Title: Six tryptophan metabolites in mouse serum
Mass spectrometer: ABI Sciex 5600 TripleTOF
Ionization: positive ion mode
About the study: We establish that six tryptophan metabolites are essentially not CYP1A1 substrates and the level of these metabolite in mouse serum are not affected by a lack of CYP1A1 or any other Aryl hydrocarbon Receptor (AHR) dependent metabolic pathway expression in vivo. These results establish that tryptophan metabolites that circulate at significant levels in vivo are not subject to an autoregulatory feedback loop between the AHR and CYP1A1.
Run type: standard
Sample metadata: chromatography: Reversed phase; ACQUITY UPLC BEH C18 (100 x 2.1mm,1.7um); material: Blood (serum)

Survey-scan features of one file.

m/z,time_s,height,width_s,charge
279.1804,10,1.8e2,12,-
382.7874,14,9.3e1,29,-
111.9670,14,4.9e1,24,-
289.1274,17,5.8e1,21,-
298.8568,19,1.3e2,24,-
338.8393,19,1.3e2,21,-
263.8639,19,1.1e2,55,-
330.8423,19,1.1e2,17,-
166.9568,19,8.3e1,12,-
197.9077,19,7.3e1,24,-
226.9096,19,5.8e1,17,-
332.2140,19,5.0e1,17,-
347.8217,22,1.3e2,17,-
415.2319,22,1.2e2,76,-
344.1761,22,1.1e2,14,-
313.2359,22,7.7e1,21,-
114.9859,22,6.6e1,29,-
336.8620,22,6.0e1,24,-
313.8456,24,1.0e2,14,-
345.1841,24,8.9e1,14,-
295.8515,26,1.2e2,64,-
301.0765,26,6.8e1,24,-
376.8382,29,7.2e1,21,-
279.8623,29,6.8e1,14,-
257.0967,31,7.7e1,19,-
124.0732,31,7.6e1,21,-
153.1271,31,4.8e1,14,-
94.9644,31,4.7e1,24,-
307.0826,33,2.8e2,12,-
447.2922,33,2.7e2,14,-
169.0463,33,1.8e2,12,-
336.1282,33,1.7e2,7,-
245.8948,33,1.2e2,19,-
237.8677,33,1.0e2,29,-
241.0701,33,9.1e1,26,-
453.3051,33,8.9e1,24,-
228.0905,33,8.8e1,33,-
81.0700,33,8.3e1,17,-
86.9927,33,7.8e1,29,-
75.0255,33,4.0e1,14,-
312.8339,36,9.3e1,12,-
158.1550,36,6.7e1,10,-
195.1007,38,8.5e1,21,-
216.1302,38,8.2e1,48,-
134.0808,38,7.9e1,76,-
256.0793,41,2.0e2,19,-
269.1359,41,1.8e2,14,-
69.0106,41,1.2e2,33,-
144.9817,41,1.2e2,40,-
259.8918,41,1.1e2,17,-
153.0900,41,8.1e1,26,-
243.8826,41,5.1e1,24,-
194.1173,43,6.2e2,17,1
315.8432,43,2.5e2,12,-
122.9638,43,2.5e2,12,-
279.0932,43,2.3e2,12,-
140.9951,43,2.0e2,24,-
310.2285,43,1.6e2,21,-
384.3082,43,1.5e2,43,-
67.0210,43,1.4e2,26,-
333.8101,43,1.2e2,17,-
235.1695,43,1.0e2,19,-
185.1154,43,8.5e1,14,-
148.9762,43,8.3e1,45,-
178.1238,43,7.5e1,17,-
246.8623,45,1.4e2,33,-
301.8519,45,1.3e2,17,-
234.0971,45,1.3e2,38,-
82.9955,45,1.1e2,10,-
82.0133,45,9.7e1,24,-
193.1211,45,7.3e1,14,-
183.9620,45,5.2e1,57,-
109.1010,48,6.0e1,59,-
84.9595,52,1.2e3,10,-
61.0072,52,3.1e2,10,-
125.9856,52,3.0e2,12,-
56.9645,52,2.9e2,12,-
219.8980,52,2.0e2,21,-
230.8893,52,1.8e2,38,-
136.9247,52,1.6e2,12,-
237.8633,52,1.3e2,26,-
151.0346,52,1.0e2,71,-
177.9481,52,9.3e1,43,-
183.9328,52,5.3e1,33,-
290.8879,55,1.7e2,17,-
161.0121,55,1.6e2,31,-
525.3653,55,1.3e2,14,-
360.2077,55,1.2e2,19,-
239.2374,55,1.0e2,52,-
193.0855,55,1.0e2,14,-
547.3489,55,9.4e1,24,-
355.1092,55,7.1e1,17,-
205.0853,55,6.8e1,17,-
130.1584,55,6.1e1,21,-
255.1206,57,3.4e2,10,-
140.9615,57,2.4e2,19,-
223.0635,57,1.7e2,26,-
374.1008,57,1.5e2,19,-
330.8506,57,1.2e2,24,-
412.7672,57,6.5e1,24,-
